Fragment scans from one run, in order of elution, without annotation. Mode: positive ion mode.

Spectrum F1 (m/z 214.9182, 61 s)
106.9982 = 88 / 116.0062 = 178 / 125.9864 = 1000 / 126.9892 = 105 / 137.0011 = 305 / 140.9170 = 223 / 143.9944 = 106 / 146.0079 = 396 / 158.9288 = 265 / 170.9258 = 92 / 174.9935 = 173 / 176.0061 = 102 / 179.9629 = 94 / 193.0076 = 83 / 197.9739 = 100 / 204.9269 = 85 / 211.0088 = 85 / 214.9190 = 274

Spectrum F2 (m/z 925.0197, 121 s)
250.9070 = 32 / 303.1728 = 46 / 453.9622 = 37 / 635.9675 = 33 / 668.9748 = 36 / 678.9729 = 34 / 789.9973 = 89 / 790.0827 = 37 / 790.9725 = 42 / 808.9521 = 38 / 824.3828 = 40 / 920.1614 = 34 / 921.6290 = 38 / 921.8526 = 36 / 922.0107 = 1000 / 922.1760 = 49 / 923.0126 = 291 / 925.0219 = 36

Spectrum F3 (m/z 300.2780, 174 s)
101.0014 = 11 / 140.1435 = 58 / 141.1468 = 16 / 209.0036 = 16 / 209.1489 = 24 / 220.9732 = 11 / 221.1190 = 12 / 223.0941 = 11 / 224.9287 = 12 / 239.9747 = 19 / 256.2050 = 13 / 257.2437 = 19 / 263.7299 = 30 / 265.2513 = 11 / 275.2663 = 11 / 281.8704 = 14 / 298.3025 = 18 / 300.2779 = 1000

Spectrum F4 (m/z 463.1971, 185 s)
122.0402 = 62 / 133.1022 = 60 / 171.1143 = 62 / 183.1169 = 61 / 199.1463 = 101 / 205.0859 = 54 / 213.1621 = 79 / 241.2002 = 53 / 295.2341 = 69 / 319.2431 = 86 / 337.2527 = 103 / 338.2540 = 52 / 412.2842 = 1000 / 413.2860 = 65 / 430.2952 = 328 / 431.2976 = 67 / 448.3051 = 151 / 463.1985 = 127

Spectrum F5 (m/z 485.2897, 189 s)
162.9607 = 442 / 231.1743 = 354 / 246.9308 = 469 / 296.0929 = 336 / 308.0576 = 363 / 317.0795 = 354 / 357.0288 = 336 / 412.2914 = 336 / 413.2650 = 1000 / 418.0657 = 354 / 426.1785 = 372 / 430.3018 = 354 / 448.3170 = 381 / 452.2934 = 327 / 466.3127 = 699 / 468.1404 = 327 / 470.2877 = 779 / 471.2910 = 584

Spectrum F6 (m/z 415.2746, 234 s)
118.0347 = 48 / 130.0001 = 36 / 144.0799 = 36 / 147.1058 = 74 / 158.9787 = 35 / 176.1441 = 1000 / 176.1868 = 38 / 177.1465 = 260 / 186.9261 = 39 / 224.0701 = 37 / 233.1548 = 32 / 246.1150 = 32 / 339.3567 = 35 / 345.1411 = 33 / 354.0424 = 36 / 360.8418 = 32 / 371.1883 = 60 / 415.2735 = 937

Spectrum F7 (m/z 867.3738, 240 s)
255.0819 = 50 / 301.1766 = 57 / 401.2326 = 41 / 426.9230 = 46 / 437.1992 = 52 / 453.1654 = 1000 / 454.1686 = 189 / 455.1684 = 103 / 455.2516 = 49 / 530.7601 = 43 / 544.9163 = 43 / 552.7408 = 44 / 559.0424 = 62 / 602.0704 = 63 / 608.7599 = 46 / 666.6760 = 46 / 769.6518 = 40 / 834.2013 = 60

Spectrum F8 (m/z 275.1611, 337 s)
116.9325 = 71 / 118.0846 = 76 / 119.0859 = 78 / 136.9881 = 76 / 143.0855 = 67 / 145.1020 = 76 / 147.1132 = 76 / 168.9218 = 78 / 173.0650 = 93 / 188.8989 = 71 / 191.1431 = 71 / 199.0574 = 85 / 203.1358 = 80 / 215.1136 = 87 / 244.0747 = 84 / 273.1379 = 135 / 273.2991 = 85 / 275.1612 = 1000

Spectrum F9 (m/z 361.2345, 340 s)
143.0925 = 86 / 144.0847 = 54 / 149.0891 = 57 / 185.0993 = 68 / 187.1058 = 61 / 217.1587 = 61 / 240.1260 = 70 / 251.1176 = 57 / 275.1279 = 62 / 275.1609 = 89 / 283.8889 = 61 / 291.1718 = 65 / 299.2069 = 59 / 301.1810 = 58 / 346.4179 = 54 / 357.8537 = 114 / 359.2234 = 351 / 361.2331 = 1000

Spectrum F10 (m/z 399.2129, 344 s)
119.0836 = 84 / 140.1414 = 89 / 154.0660 = 103 / 167.0668 = 91 / 195.1036 = 86 / 199.1526 = 80 / 219.0964 = 125 / 223.0909 = 82 / 227.1005 = 150 / 268.9499 = 103 / 269.1667 = 122 / 301.2110 = 89 / 315.1537 = 350 / 359.0481 = 93 / 366.2798 = 110 / 383.2473 = 82 / 397.1961 = 255 / 399.2143 = 1000

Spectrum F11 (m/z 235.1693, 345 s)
121.0136 = 30 / 135.0576 = 35 / 136.0764 = 49 / 154.9394 = 33 / 156.1035 = 34 / 161.0761 = 31 / 162.0653 = 34 / 173.0676 = 34 / 178.0728 = 32 / 179.1075 = 125 / 180.1076 = 30 / 181.0894 = 35 / 187.1086 = 29 / 188.0217 = 28 / 188.0845 = 29 / 200.0920 = 36 / 202.1072 = 40 / 235.1693 = 1000

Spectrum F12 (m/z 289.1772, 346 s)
117.0742 = 53 / 125.0601 = 78 / 154.9865 = 68 / 161.0534 = 60 / 174.0193 = 84 / 191.0357 = 62 / 217.0063 = 65 / 227.1673 = 63 / 233.0850 = 53 / 247.9016 = 57 / 249.0781 = 57 / 257.1907 = 62 / 287.1633 = 204 / 287.3107 = 107 / 289.1781 = 1000

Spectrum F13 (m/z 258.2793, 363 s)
97.1033 = 56 / 155.0731 = 76 / 163.1489 = 56 / 165.1327 = 61 / 178.9848 = 62 / 180.1635 = 77 / 184.1716 = 58 / 188.9902 = 66 / 200.1003 = 66 / 211.9809 = 58 / 213.9909 = 54 / 222.0428 = 65 / 234.9420 = 56 / 248.0581 = 56 / 256.0522 = 63 / 256.2710 = 113 / 256.3016 = 120 / 258.2796 = 1000

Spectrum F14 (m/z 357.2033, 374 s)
143.0924 = 43 / 147.0791 = 44 / 157.0871 = 42 / 163.0064 = 43 / 163.0748 = 43 / 165.1044 = 42 / 183.1196 = 43 / 199.1104 = 43 / 248.9427 = 43 / 256.3006 = 49 / 261.1345 = 47 / 274.9395 = 44 / 277.1650 = 44 / 323.0364 = 43 / 323.2189 = 46 / 329.1956 = 43 / 336.2580 = 47 / 357.2025 = 1000

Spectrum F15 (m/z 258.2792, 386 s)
108.0222 = 55 / 110.9733 = 52 / 170.0227 = 77 / 179.0115 = 54 / 187.1520 = 50 / 189.1641 = 50 / 190.9833 = 57 / 197.0293 = 49 / 200.9910 = 61 / 206.0164 = 49 / 219.9361 = 101 / 225.9269 = 56 / 233.0848 = 60 / 238.0947 = 48 / 256.0109 = 45 / 256.2630 = 101 / 256.3001 = 503 / 258.2786 = 1000

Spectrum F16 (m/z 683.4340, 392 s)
243.1208 = 103 / 301.1388 = 79 / 332.1832 = 62 / 335.8425 = 65 / 371.1631 = 65 / 372.1999 = 74 / 384.8623 = 59 / 387.2477 = 59 / 403.2382 = 80 / 406.2356 = 79 / 409.2309 = 144 / 410.2409 = 59 / 415.2467 = 62 / 419.1846 = 67 / 425.2304 = 65 / 501.5881 = 64 / 596.2682 = 65 / 683.4337 = 1000

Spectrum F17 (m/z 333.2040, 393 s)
166.0956 = 55 / 178.0938 = 47 / 206.1270 = 148 / 209.1130 = 42 / 243.1368 = 42 / 245.1510 = 53 / 246.1546 = 38 / 257.1526 = 71 / 259.1673 = 72 / 273.1479 = 53 / 286.1548 = 70 / 287.1610 = 1000 / 288.1638 = 160 / 289.1770 = 41 / 315.1903 = 64 / 316.1970 = 32 / 331.1868 = 57 / 333.2039 = 358

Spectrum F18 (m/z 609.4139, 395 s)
133.0654 = 172 / 206.1251 = 107 / 235.1277 = 134 / 247.1318 = 254 / 287.1593 = 611 / 288.1615 = 116 / 301.1380 = 812 / 302.1465 = 158 / 303.1965 = 107 / 315.1924 = 339 / 322.2246 = 101 / 328.1985 = 101 / 333.2035 = 1000 / 334.2069 = 347 / 335.1235 = 146 / 419.0465 = 105 / 537.0501 = 95 / 609.4127 = 522

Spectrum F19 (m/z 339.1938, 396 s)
100.1111 = 74 / 123.1132 = 57 / 171.1037 = 63 / 179.1070 = 54 / 181.1236 = 71 / 217.0262 = 63 / 229.1177 = 81 / 258.2795 = 55 / 262.2513 = 60 / 263.0255 = 68 / 263.1993 = 61 / 277.1978 = 81 / 301.1387 = 267 / 301.1793 = 63 / 313.9291 = 100 / 317.0223 = 68 / 337.1376 = 58 / 339.1923 = 1000

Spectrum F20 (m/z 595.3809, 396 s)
140.0374 = 42 / 155.0653 = 49 / 185.1042 = 43 / 215.0953 = 39 / 235.0849 = 41 / 249.1590 = 44 / 286.3112 = 40 / 287.3089 = 51 / 301.1430 = 93 / 315.1875 = 151 / 317.2087 = 67 / 321.1999 = 70 / 331.1606 = 39 / 369.9296 = 38 / 375.1870 = 47 / 510.2850 = 44 / 511.3105 = 44 / 595.3804 = 1000

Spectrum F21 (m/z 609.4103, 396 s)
165.0096 = 79 / 190.1065 = 108 / 195.0997 = 82 / 199.1045 = 84 / 206.1258 = 222 / 247.1289 = 350 / 248.1328 = 179 / 257.1516 = 91 / 287.1550 = 166 / 301.1407 = 1000 / 302.1451 = 186 / 313.8339 = 85 / 315.1934 = 150 / 333.2019 = 940 / 334.2033 = 255 / 335.9984 = 91 / 349.1712 = 96 / 609.4102 = 545

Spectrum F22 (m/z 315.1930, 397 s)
94.0755 = 35 / 111.0529 = 42 / 117.0657 = 51 / 129.0758 = 41 / 143.0900 = 51 / 185.7984 = 33 / 206.8999 = 40 / 241.1601 = 32 / 243.9312 = 32 / 244.1585 = 39 / 245.0703 = 35 / 257.1552 = 34 / 259.1667 = 41 / 275.3456 = 37 / 302.1131 = 45 / 312.6719 = 43 / 313.1789 = 31 / 315.1918 = 1000

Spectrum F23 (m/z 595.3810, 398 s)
172.1182 = 33 / 186.0914 = 41 / 202.0815 = 40 / 220.9407 = 47 / 245.0952 = 35 / 246.1589 = 36 / 261.0927 = 41 / 277.2115 = 33 / 278.9174 = 37 / 286.3202 = 41 / 304.1506 = 35 / 313.1719 = 34 / 315.1969 = 89 / 347.1813 = 33 / 509.2681 = 89 / 516.2061 = 34 / 585.5945 = 33 / 595.3787 = 1000

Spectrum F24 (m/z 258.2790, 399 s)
120.0872 = 65 / 147.0867 = 102 / 165.0256 = 81 / 165.1816 = 67 / 177.0811 = 73 / 183.1739 = 63 / 189.1624 = 129 / 190.1731 = 67 / 211.0753 = 84 / 226.1338 = 71 / 232.0411 = 68 / 240.1480 = 94 / 240.2714 = 73 / 243.2794 = 78 / 247.1722 = 84 / 256.2658 = 79 / 256.3010 = 152 / 258.2797 = 1000

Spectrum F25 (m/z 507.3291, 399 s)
121.1101 = 95 / 155.0712 = 61 / 183.0958 = 58 / 215.0933 = 64 / 229.1668 = 81 / 243.1212 = 62 / 243.9349 = 62 / 269.1104 = 79 / 302.1380 = 72 / 334.8369 = 71 / 375.2635 = 71 / 421.2274 = 153 / 422.2108 = 71 / 444.6556 = 64 / 459.1761 = 66 / 464.2138 = 64 / 479.7972 = 66 / 507.3300 = 1000

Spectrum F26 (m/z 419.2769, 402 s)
107.0913 = 70 / 111.0866 = 64 / 173.0596 = 64 / 174.0823 = 70 / 187.0763 = 74 / 211.1530 = 70 / 215.1076 = 74 / 247.1351 = 87 / 293.1313 = 105 / 331.9982 = 77 / 355.2005 = 72 / 375.2090 = 66 / 385.2449 = 84 / 398.1211 = 70 / 400.1768 = 66 / 401.0413 = 67 / 417.2749 = 79 / 419.2767 = 1000

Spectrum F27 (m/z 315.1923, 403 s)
109.0756 = 52 / 117.0722 = 65 / 123.0384 = 63 / 141.1681 = 65 / 149.0226 = 94 / 161.0911 = 59 / 175.1473 = 55 / 177.1602 = 55 / 194.0874 = 66 / 257.1011 = 73 / 257.1936 = 58 / 261.1636 = 59 / 263.2617 = 65 / 279.2133 = 62 / 313.1532 = 73 / 313.2037 = 74 / 313.2319 = 72 / 315.1921 = 1000

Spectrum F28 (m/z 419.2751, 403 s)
155.0798 = 59 / 165.0713 = 49 / 216.9211 = 52 / 217.0090 = 49 / 223.9925 = 47 / 237.0762 = 55 / 277.0128 = 58 / 291.1139 = 49 / 293.1472 = 57 / 297.0934 = 47 / 297.2722 = 59 / 322.0679 = 53 / 333.2001 = 45 / 359.7347 = 63 / 385.2390 = 57 / 387.2239 = 50 / 417.2413 = 49 / 419.2767 = 1000

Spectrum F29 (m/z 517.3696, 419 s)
107.9686 = 65 / 189.1698 = 62 / 245.1517 = 70 / 256.2214 = 62 / 259.1896 = 80 / 269.8486 = 68 / 293.2304 = 63 / 333.8723 = 71 / 345.2487 = 60 / 365.2487 = 63 / 370.2487 = 62 / 379.1597 = 86 / 400.2926 = 62 / 416.9521 = 70 / 430.7894 = 67 / 479.3698 = 76 / 515.2850 = 80 / 517.3703 = 1000

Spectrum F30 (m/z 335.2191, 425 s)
135.1145 = 94 / 163.1133 = 90 / 219.1340 = 105 / 223.1273 = 100 / 231.1713 = 117 / 233.1487 = 110 / 237.1528 = 141 / 247.1354 = 212 / 247.1702 = 212 / 249.1771 = 119 / 274.1530 = 122 / 275.1619 = 1000 / 276.1646 = 316 / 315.1900 = 102 / 317.2104 = 137 / 317.2376 = 109 / 318.2182 = 129 / 335.2191 = 940

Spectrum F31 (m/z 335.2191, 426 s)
121.0267 = 81 / 121.1011 = 50 / 147.0775 = 71 / 189.1293 = 72 / 206.1250 = 63 / 219.1373 = 79 / 223.1281 = 132 / 231.1730 = 51 / 245.1510 = 73 / 247.1301 = 470 / 247.1640 = 112 / 248.1321 = 86 / 275.1629 = 1000 / 276.1655 = 62 / 317.2104 = 152 / 318.2163 = 84 / 333.2030 = 148 / 335.2206 = 606

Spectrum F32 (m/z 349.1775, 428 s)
124.0162 = 36 / 131.0644 = 40 / 135.1169 = 52 / 219.1371 = 47 / 220.1457 = 47 / 233.1518 = 36 / 234.1607 = 38 / 261.1463 = 160 / 263.1048 = 75 / 265.2031 = 38 / 275.1652 = 83 / 276.1624 = 35 / 301.1750 = 75 / 302.1711 = 49 / 306.2477 = 44 / 336.7769 = 35 / 347.2199 = 115 / 349.1776 = 1000

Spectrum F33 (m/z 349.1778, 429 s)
136.1299 = 52 / 153.0673 = 72 / 159.1169 = 52 / 234.1620 = 51 / 235.1376 = 84 / 260.1851 = 69 / 261.1453 = 511 / 271.1284 = 50 / 273.1806 = 70 / 275.1574 = 86 / 277.1821 = 53 / 289.2225 = 78 / 298.1746 = 69 / 301.1815 = 53 / 302.1776 = 70 / 309.9264 = 56 / 347.2199 = 198 / 349.1772 = 1000

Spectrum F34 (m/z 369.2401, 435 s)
129.0667 = 18 / 135.0565 = 17 / 152.0590 = 18 / 164.0795 = 36 / 197.0961 = 17 / 205.0831 = 169 / 213.1275 = 36 / 244.1456 = 28 / 245.1142 = 42 / 258.2766 = 20 / 275.2398 = 17 / 285.1462 = 21 / 302.0334 = 17 / 330.2467 = 17 / 341.1882 = 17 / 353.2086 = 45 / 367.2259 = 22 / 369.2399 = 1000

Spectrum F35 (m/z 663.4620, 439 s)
141.0902 = 91 / 205.0834 = 83 / 247.1688 = 85 / 292.0284 = 91 / 317.2071 = 648 / 319.2455 = 76 / 339.1902 = 257 / 341.2083 = 125 / 341.2513 = 95 / 343.2236 = 98 / 344.2322 = 81 / 345.2395 = 1000 / 349.1696 = 357 / 366.1544 = 85 / 369.2453 = 320 / 370.2384 = 78 / 371.2055 = 79 / 663.4643 = 164

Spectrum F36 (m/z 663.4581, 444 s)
230.0920 = 58 / 233.1544 = 48 / 301.2175 = 52 / 317.2072 = 210 / 341.2118 = 189 / 342.2109 = 90 / 343.2229 = 321 / 344.2225 = 55 / 345.2387 = 1000 / 346.2440 = 295 / 347.2539 = 52 / 348.2906 = 68 / 367.2219 = 105 / 369.2392 = 426 / 370.2451 = 106 / 371.2326 = 50 / 390.8468 = 60 / 663.4668 = 139

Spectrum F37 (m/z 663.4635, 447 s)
227.0413 = 104 / 243.9470 = 102 / 275.8944 = 107 / 317.2092 = 303 / 318.2172 = 151 / 320.1244 = 97 / 341.2009 = 137 / 345.2389 = 532 / 345.2928 = 118 / 346.2450 = 97 / 349.1759 = 134 / 361.1709 = 95 / 369.2416 = 386 / 370.2291 = 220 / 371.2503 = 100 / 385.2255 = 116 / 661.4548 = 137 / 663.4656 = 1000

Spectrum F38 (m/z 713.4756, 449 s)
189.1286 = 33 / 258.1542 = 41 / 339.1945 = 56 / 348.2281 = 38 / 348.2876 = 37 / 365.1953 = 35 / 367.2258 = 220 / 368.2331 = 49 / 369.2402 = 1000 / 369.8566 = 35 / 370.2445 = 223 / 371.2484 = 37 / 385.2298 = 50 / 449.2686 = 41 / 450.2840 = 36 / 484.2844 = 45 / 711.4373 = 51 / 713.4775 = 282

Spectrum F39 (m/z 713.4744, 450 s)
132.0666 = 39 / 134.0709 = 36 / 217.1265 = 40 / 235.0703 = 36 / 257.1534 = 40 / 281.1125 = 36 / 291.1244 = 36 / 339.1938 = 116 / 347.2541 = 38 / 356.2029 = 45 / 367.2228 = 230 / 368.2285 = 66 / 369.2397 = 1000 / 370.0388 = 40 / 370.2437 = 339 / 449.2752 = 40 / 646.3699 = 40 / 713.4719 = 556

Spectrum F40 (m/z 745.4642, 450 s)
206.0879 = 69 / 304.1591 = 70 / 313.1779 = 347 / 327.1916 = 63 / 339.1918 = 617 / 340.1927 = 154 / 355.1870 = 75 / 367.2203 = 72 / 383.2200 = 107 / 384.2310 = 189 / 385.1739 = 64 / 385.2355 = 1000 / 386.2391 = 378 / 387.2446 = 101 / 401.2292 = 74 / 493.3346 = 75 / 494.3246 = 72 / 745.4666 = 194

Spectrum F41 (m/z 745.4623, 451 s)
107.9726 = 125 / 234.0217 = 118 / 257.1491 = 137 / 258.1590 = 128 / 313.1786 = 329 / 339.1886 = 353 / 340.1888 = 192 / 367.2238 = 206 / 368.2231 = 146 / 369.2350 = 334 / 370.2400 = 127 / 381.2407 = 184 / 383.2177 = 318 / 385.2325 = 1000 / 386.2383 = 255 / 493.3294 = 107 / 619.3817 = 130 / 745.4581 = 186

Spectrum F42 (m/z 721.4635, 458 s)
207.0998 = 64 / 218.1273 = 87 / 219.1013 = 124 / 219.1371 = 41 / 234.1577 = 66 / 258.1576 = 42 / 259.1302 = 239 / 260.1329 = 92 / 275.1616 = 368 / 299.1602 = 98 / 315.1929 = 62 / 343.2258 = 87 / 361.2344 = 510 / 362.2390 = 144 / 367.2235 = 105 / 368.2301 = 44 / 385.2357 = 1000 / 386.2397 = 222

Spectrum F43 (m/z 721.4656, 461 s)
219.0993 = 130 / 233.1145 = 112 / 234.1628 = 176 / 259.1296 = 216 / 264.1632 = 50 / 275.1594 = 131 / 291.1548 = 50 / 299.1576 = 138 / 299.2071 = 50 / 315.1948 = 84 / 359.2228 = 85 / 361.2328 = 645 / 362.2361 = 183 / 367.2285 = 72 / 384.2263 = 61 / 385.2336 = 1000 / 386.2371 = 232 / 721.4655 = 143

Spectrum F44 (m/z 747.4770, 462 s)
138.0645 = 34 / 173.0882 = 33 / 177.0893 = 42 / 178.0949 = 36 / 207.0979 = 40 / 213.1245 = 38 / 218.1285 = 34 / 219.0980 = 257 / 220.0998 = 60 / 259.1310 = 267 / 260.1363 = 70 / 299.1586 = 53 / 300.1608 = 37 / 315.1489 = 33 / 367.2236 = 90 / 383.2206 = 38 / 385.2350 = 1000 / 386.2378 = 237

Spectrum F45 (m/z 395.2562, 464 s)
150.0287 = 60 / 175.1155 = 72 / 191.0668 = 169 / 192.0761 = 59 / 194.9532 = 68 / 221.1151 = 67 / 230.1348 = 56 / 231.0940 = 111 / 253.1562 = 177 / 259.1312 = 56 / 271.1291 = 57 / 286.8875 = 63 / 287.1573 = 59 / 319.2147 = 67 / 325.7102 = 67 / 351.2197 = 59 / 379.2168 = 64 / 395.2565 = 1000

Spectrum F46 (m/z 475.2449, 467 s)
107.9663 = 79 / 229.0970 = 71 / 235.0731 = 75 / 280.2086 = 75 / 362.7117 = 71 / 382.4215 = 106 / 403.0363 = 93 / 412.3273 = 110 / 413.2681 = 130 / 415.2224 = 1000 / 416.2294 = 494 / 417.2310 = 159 / 441.2742 = 86 / 473.2358 = 135 / 473.2993 = 99 / 473.3402 = 88 / 473.5259 = 84 / 475.2412 = 303

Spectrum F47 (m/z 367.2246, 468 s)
123.0804 = 28 / 149.1259 = 23 / 201.1632 = 42 / 238.1470 = 23 / 256.8970 = 23 / 258.1299 = 26 / 274.2538 = 23 / 284.1371 = 29 / 299.1628 = 31 / 305.2140 = 29 / 312.0391 = 34 / 323.2304 = 24 / 332.1831 = 23 / 350.2753 = 40 / 351.2766 = 24 / 365.2078 = 56 / 365.2699 = 50 / 367.2257 = 1000

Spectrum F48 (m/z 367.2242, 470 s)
117.0701 = 22 / 173.9798 = 23 / 185.0098 = 23 / 203.1071 = 23 / 236.1755 = 23 / 237.1344 = 21 / 238.1499 = 24 / 268.2061 = 22 / 279.2333 = 29 / 285.1410 = 23 / 292.2390 = 22 / 314.2860 = 24 / 325.2198 = 38 / 327.2059 = 22 / 328.2344 = 25 / 365.2111 = 52 / 365.3357 = 25 / 367.2253 = 1000

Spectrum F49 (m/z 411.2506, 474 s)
110.0330 = 50 / 164.0817 = 71 / 167.0695 = 93 / 203.1052 = 66 / 207.0976 = 51 / 287.1640 = 60 / 295.1661 = 112 / 307.2018 = 60 / 339.1892 = 118 / 353.2111 = 117 / 365.2085 = 1000 / 366.2122 = 264 / 367.2178 = 88 / 382.2081 = 61 / 393.2398 = 219 / 394.2443 = 83 / 409.2364 = 85 / 411.2502 = 701

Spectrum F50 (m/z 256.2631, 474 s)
54.9716 = 31 / 123.1157 = 44 / 132.0802 = 34 / 133.1024 = 40 / 155.0830 = 39 / 158.1592 = 31 / 161.1316 = 32 / 168.8362 = 29 / 172.9392 = 30 / 176.9405 = 39 / 184.9179 = 37 / 186.1840 = 40 / 186.9315 = 29 / 189.1669 = 35 / 213.9240 = 29 / 223.1118 = 30 / 225.1319 = 34 / 256.2641 = 1000

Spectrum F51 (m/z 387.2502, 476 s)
91.0540 = 78 / 159.1194 = 99 / 205.1262 = 79 / 209.1167 = 109 / 227.1523 = 81 / 259.1359 = 72 / 260.1741 = 112 / 261.1798 = 73 / 262.1522 = 81 / 301.2009 = 103 / 329.2081 = 82 / 340.1939 = 117 / 341.2075 = 1000 / 342.2075 = 302 / 369.2414 = 559 / 370.2393 = 132 / 385.2323 = 102 / 387.2500 = 850

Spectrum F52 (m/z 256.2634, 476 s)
102.0897 = 33 / 119.0837 = 31 / 127.1117 = 29 / 141.1351 = 33 / 147.9519 = 29 / 171.1146 = 36 / 175.1080 = 35 / 202.1100 = 31 / 220.1252 = 29 / 223.1178 = 42 / 237.1928 = 34 / 256.2635 = 1000

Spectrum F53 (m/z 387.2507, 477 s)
159.1166 = 66 / 173.0910 = 63 / 209.1145 = 251 / 213.1239 = 88 / 223.1323 = 77 / 237.1502 = 100 / 249.1452 = 70 / 260.1729 = 156 / 316.2004 = 65 / 329.2091 = 88 / 341.2079 = 1000 / 342.2087 = 172 / 343.2132 = 67 / 346.2749 = 61 / 369.2372 = 264 / 370.2414 = 157 / 385.2363 = 119 / 387.2507 = 729

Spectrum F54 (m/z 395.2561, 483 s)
103.9082 = 32 / 134.1028 = 29 / 147.1149 = 29 / 157.1044 = 29 / 159.0889 = 31 / 163.0723 = 37 / 166.9996 = 35 / 202.0954 = 32 / 230.8685 = 33 / 231.1347 = 28 / 234.1065 = 41 / 259.9103 = 30 / 278.1664 = 40 / 286.3158 = 32 / 360.0400 = 32 / 388.7091 = 37 / 393.2392 = 180 / 395.2549 = 1000

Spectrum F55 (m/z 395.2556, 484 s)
96.0880 = 37 / 153.0644 = 36 / 175.1445 = 32 / 195.0283 = 37 / 204.1207 = 48 / 206.0961 = 47 / 217.9333 = 35 / 233.1543 = 40 / 251.1266 = 56 / 263.1387 = 37 / 278.1764 = 32 / 278.7543 = 48 / 294.1744 = 43 / 299.1933 = 38 / 347.2588 = 38 / 367.1064 = 36 / 393.2376 = 429 / 395.2538 = 1000

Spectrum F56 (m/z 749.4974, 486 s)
191.1070 = 89 / 205.0831 = 254 / 218.1231 = 93 / 226.9499 = 120 / 245.1124 = 150 / 253.1562 = 151 / 289.1756 = 101 / 325.1807 = 109 / 363.2491 = 187 / 364.2475 = 81 / 387.2504 = 306 / 388.2571 = 119 / 393.2381 = 120 / 394.2453 = 98 / 410.2371 = 75 / 411.2502 = 1000 / 412.2516 = 308 / 749.4915 = 123

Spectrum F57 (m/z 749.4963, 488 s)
123.0450 = 98 / 130.9686 = 93 / 205.0847 = 238 / 217.1205 = 103 / 221.1125 = 97 / 245.1132 = 106 / 259.1300 = 224 / 310.8869 = 92 / 363.2467 = 322 / 364.2547 = 126 / 369.2338 = 97 / 385.2290 = 190 / 387.2499 = 1000 / 388.2555 = 230 / 411.2509 = 823 / 412.2554 = 204 / 413.2494 = 172 / 749.5068 = 114

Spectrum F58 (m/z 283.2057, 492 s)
129.0667 = 621 / 131.0505 = 724 / 156.0936 = 621 / 171.0934 = 604 / 173.1406 = 621 / 183.1177 = 793 / 197.1325 = 689 / 199.1496 = 621 / 201.1686 = 638 / 220.1780 = 604 / 221.1270 = 1000 / 222.1345 = 741 / 229.1902 = 793 / 233.1757 = 638 / 235.0638 = 604 / 239.1823 = 655 / 267.2088 = 793 / 283.2098 = 776

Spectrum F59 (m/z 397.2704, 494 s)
190.0931 = 63 / 236.1607 = 76 / 285.1880 = 88 / 287.3128 = 62 / 303.2315 = 62 / 326.2172 = 79 / 355.2377 = 84 / 358.1396 = 72 / 372.1461 = 63 / 394.2471 = 81 / 395.1879 = 67 / 395.2545 = 325 / 397.2709 = 1000

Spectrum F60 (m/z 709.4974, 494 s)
219.0985 = 45 / 259.1322 = 35 / 345.2390 = 1000 / 346.2445 = 229 / 347.2481 = 54 / 387.2489 = 100 / 388.2575 = 31

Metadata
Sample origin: Cyanobacteria
Acquired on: maXis
Preparation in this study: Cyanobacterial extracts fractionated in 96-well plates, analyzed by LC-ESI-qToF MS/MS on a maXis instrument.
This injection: method: LC-ESI-qToF MS/MS, maXis
Dataset: Cyanobacteria
MassIVE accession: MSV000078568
